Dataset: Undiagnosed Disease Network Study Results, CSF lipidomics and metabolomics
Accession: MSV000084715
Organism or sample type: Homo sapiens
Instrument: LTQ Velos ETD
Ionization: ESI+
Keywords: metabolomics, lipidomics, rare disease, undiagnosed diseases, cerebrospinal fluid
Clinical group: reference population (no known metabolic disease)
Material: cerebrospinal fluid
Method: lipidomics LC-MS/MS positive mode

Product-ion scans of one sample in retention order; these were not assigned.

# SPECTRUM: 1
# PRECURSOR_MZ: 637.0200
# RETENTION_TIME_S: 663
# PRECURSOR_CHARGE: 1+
|M/Z|Abund|
|---|---|
|329.232|119|
|330.242|123|
|331.249|21|
|353.232|22|
|525.238|29|
|552.065|25|
|563.150|21|
|576.457|22|
|577.276|55|
|579.302|28|
|581.228|999|
|593.172|27|
|619.387|96|
|628.971|179|

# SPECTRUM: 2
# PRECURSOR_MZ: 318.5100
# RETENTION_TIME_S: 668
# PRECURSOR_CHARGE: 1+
|M/Z|Abund|
|---|---|
|81.087|482|
|110.150|930|
|125.154|283|
|157.009|588|
|300.136|999|

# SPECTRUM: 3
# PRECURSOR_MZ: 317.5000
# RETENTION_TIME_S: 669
|M/Z|Abund|
|---|---|
|95.118|999|
|96.105|177|
|107.132|64|
|109.141|204|
|121.135|94|
|122.136|56|
|127.170|518|
|144.045|52|
|158.133|72|
|181.230|112|
|213.236|85|
|257.223|218|
|275.204|58|
|278.857|64|
|299.182|167|

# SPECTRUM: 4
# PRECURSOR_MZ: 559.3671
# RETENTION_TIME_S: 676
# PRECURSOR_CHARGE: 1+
|M/Z|Abund|
|---|---|
|238.921|50|
|241.105|102|
|255.224|50|
|341.154|79|
|387.078|54|
|427.362|93|
|429.289|110|
|445.317|64|
|447.250|79|
|459.198|71|
|471.207|51|
|474.002|71|
|499.298|386|
|500.679|87|
|501.435|245|
|503.333|234|
|513.366|50|
|515.265|74|
|517.657|79|
|521.405|48|
|523.495|134|
|524.397|51|
|529.746|72|
|540.441|185|
|541.410|999|
|542.428|510|
|550.093|51|
|551.018|60|

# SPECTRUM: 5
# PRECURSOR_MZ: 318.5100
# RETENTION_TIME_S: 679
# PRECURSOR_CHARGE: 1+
|M/Z|Abund|
|---|---|
|77.082|179|
|96.129|106|
|122.113|122|
|127.156|999|
|175.161|812|
|246.235|91|
|258.908|139|
|300.322|114|
|301.101|191|

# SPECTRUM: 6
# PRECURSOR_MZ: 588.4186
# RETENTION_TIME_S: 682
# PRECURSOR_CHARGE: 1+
|M/Z|Abund|
|---|---|
|195.113|105|
|254.071|131|
|286.999|102|
|305.067|105|
|331.124|118|
|370.024|186|
|400.284|189|
|415.339|103|
|445.231|102|
|459.354|95|
|500.240|144|
|501.237|581|
|503.106|289|
|506.353|270|
|525.129|331|
|527.342|218|
|528.228|298|
|529.309|441|
|530.331|460|
|531.283|98|
|544.356|128|
|545.205|95|
|552.425|163|
|553.245|426|
|556.384|115|
|569.416|411|
|570.354|965|
|571.280|999|

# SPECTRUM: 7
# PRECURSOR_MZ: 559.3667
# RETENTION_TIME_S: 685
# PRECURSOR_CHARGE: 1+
|M/Z|Abund|
|---|---|
|183.085|23|
|195.118|24|
|225.093|25|
|265.229|49|
|267.181|24|
|271.177|22|
|295.245|23|
|313.338|42|
|357.251|22|
|371.253|29|
|387.231|36|
|411.093|27|
|429.160|52|
|471.492|38|
|472.986|42|
|485.196|20|
|498.295|22|
|499.182|32|
|503.295|999|
|515.466|83|
|516.464|24|
|517.400|30|
|522.588|48|
|523.559|71|
|524.338|50|
|540.789|77|
|541.483|246|
|542.368|209|

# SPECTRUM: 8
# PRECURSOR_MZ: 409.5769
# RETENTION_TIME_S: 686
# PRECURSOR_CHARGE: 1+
|M/Z|Abund|
|---|---|
|108.097|72|
|109.083|999|
|138.114|20|
|348.673|41|
|378.351|28|
|391.413|130|

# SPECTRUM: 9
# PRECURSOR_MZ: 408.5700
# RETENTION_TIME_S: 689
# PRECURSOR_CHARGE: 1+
|M/Z|Abund|
|---|---|
|108.072|562|
|109.073|999|
|138.162|22|
|295.093|22|
|296.129|32|
|348.368|429|
|349.208|59|
|375.753|349|
|377.330|26|
|390.471|239|
|391.314|73|
|400.333|28|

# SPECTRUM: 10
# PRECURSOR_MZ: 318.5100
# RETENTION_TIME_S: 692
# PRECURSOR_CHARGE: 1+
|M/Z|Abund|
|---|---|
|79.019|77|
|89.125|52|
|99.098|86|
|111.108|999|
|115.016|51|
|124.144|155|
|138.093|44|
|140.146|49|
|157.091|115|
|169.175|73|
|188.214|72|
|218.762|46|
|258.177|50|
|260.168|76|
|300.171|61|
|301.323|70|

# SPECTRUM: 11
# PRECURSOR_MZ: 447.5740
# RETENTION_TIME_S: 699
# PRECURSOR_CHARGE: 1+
|M/Z|Abund|
|---|---|
|104.071|85|
|105.077|29|
|128.082|83|
|147.099|999|
|148.103|97|

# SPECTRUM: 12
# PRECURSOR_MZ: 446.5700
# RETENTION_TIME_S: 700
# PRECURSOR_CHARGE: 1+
|M/Z|Abund|
|---|---|
|104.071|86|
|105.077|32|
|128.082|71|
|146.093|36|
|147.099|999|
